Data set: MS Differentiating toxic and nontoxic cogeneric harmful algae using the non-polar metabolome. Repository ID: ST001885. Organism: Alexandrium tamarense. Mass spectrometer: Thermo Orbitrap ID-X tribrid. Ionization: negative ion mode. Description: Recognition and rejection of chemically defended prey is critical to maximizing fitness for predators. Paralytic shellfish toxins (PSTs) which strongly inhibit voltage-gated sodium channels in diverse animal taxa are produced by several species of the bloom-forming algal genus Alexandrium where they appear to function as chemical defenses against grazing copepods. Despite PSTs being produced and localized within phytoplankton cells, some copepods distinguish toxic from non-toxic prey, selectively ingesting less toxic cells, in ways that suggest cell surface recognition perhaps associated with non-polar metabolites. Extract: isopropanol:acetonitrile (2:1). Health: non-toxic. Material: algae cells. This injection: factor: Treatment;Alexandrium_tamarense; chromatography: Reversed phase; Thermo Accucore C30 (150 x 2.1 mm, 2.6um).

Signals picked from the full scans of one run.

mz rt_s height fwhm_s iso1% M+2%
497.335 53 1.3e5 6 - -
371.171 53 1.2e5 7 - -
381.155 53 1.1e5 6 - -
369.155 53 1.1e5 6 - -
355.131 53 1.1e5 7 - -
444.224 53 1.0e5 7 - -
349.165 53 9.8e4 6 - -
281.140 53 9.7e4 6 - -
255.124 53 9.4e4 8 - -
407.184 53 9.3e4 6 - -
275.129 53 9.0e4 8 - -
546.009 53 9.0e4 4 - -
377.160 53 8.6e4 9 - -
525.168 53 8.6e4 6 - -
404.914 53 8.4e4 7 - -
451.198 53 8.4e4 3 - -
333.134 53 8.1e4 7 - -
577.242 53 8.0e4 7 - -
604.333 53 7.9e4 5 - -
287.114 53 7.8e4 4 - -
193.087 53 7.7e4 12 - -
181.087 53 7.7e4 10 - -
465.190 54 4.0e5 7 30 27
209.085 54 3.1e5 5 - -
715.325 54 2.8e5 7 34 -
407.130 54 2.5e5 7 - -
319.155 54 2.4e5 7 - -
309.135 54 2.1e5 6 - -
243.124 54 2.1e5 6 - -
353.160 54 1.6e5 7 - -
677.333 54 1.6e5 14 42 -
173.435 54 1.4e5 12 - -
253.109 54 1.3e5 8 - -
705.328 54 1.3e5 13 - -
331.155 54 1.3e5 6 - -
421.200 54 1.3e5 6 - -
386.103 54 1.2e5 6 - -
317.139 54 1.2e5 8 - -
341.160 54 1.2e5 7 - -
405.169 54 1.1e5 6 - -
169.087 54 1.0e5 6 - -
311.114 54 1.0e5 7 - -
263.129 54 1.0e5 11 - -
397.187 54 9.7e4 7 - -
433.200 54 9.7e4 6 - -
399.158 54 9.6e4 7 - -
357.155 54 9.4e4 8 - -
271.109 54 8.1e4 3 - -
389.197 54 7.7e4 11 - -
359.150 54 4.7e5 7 - -
257.820 54 2.6e5 6 - -
168.836 54 2.5e5 26 - -
189.008 54 2.3e5 13 - -
741.349 54 2.3e5 9 58 26
167.834 54 2.2e5 9 - -
723.339 54 1.8e5 21 46 -
493.185 54 1.8e5 4 - -
331.095 54 1.7e5 7 - -
323.150 54 1.7e5 7 - -
483.216 54 1.6e5 6 - -
757.344 54 1.6e5 7 - -
441.177 54 1.6e5 6 - -
323.186 54 1.4e5 8 - -
337.166 54 1.3e5 7 - -
759.360 54 1.3e5 5 55 -
221.118 54 1.3e5 7 - -
1017.507 54 1.2e5 8 55 -
656.311 54 1.2e5 9 - -
163.897 54 1.2e5 8 - -
361.165 54 1.2e5 9 - -
301.119 54 1.1e5 9 - -
405.192 54 1.1e5 9 - -
735.344 54 1.1e5 7 - -
321.171 54 1.1e5 12 - -
313.129 54 1.0e5 7 - -
435.203 54 1.0e5 5 - -
229.091 54 9.8e4 4 - -
255.114 54 9.7e4 4 - -
367.176 54 9.5e4 10 - -
187.083 54 9.2e4 7 - -
301.112 54 9.2e4 6 - -
251.129 54 9.1e4 7 - -
423.203 54 8.8e4 5 - -
501.227 54 8.8e4 12 - -
427.190 54 8.1e4 7 - -
160.976 55 4.5e5 3 - -
431.171 55 3.0e5 7 31 -
415.161 55 1.7e5 4 - -
449.150 55 1.6e5 7 - -
1522.999 55 1.4e5 4 88 -
405.156 55 1.3e5 6 - -
246.960 55 1.1e5 11 - -
751.339 55 1.0e5 3 - -
777.326 55 1.0e5 8 - -
172.832 55 1.0e5 21 - -
413.182 55 9.9e4 4 - -
701.174 55 9.8e4 13 - -
383.153 55 9.8e4 9 - -
289.938 55 9.7e4 8 - -
729.305 55 9.7e4 7 - -
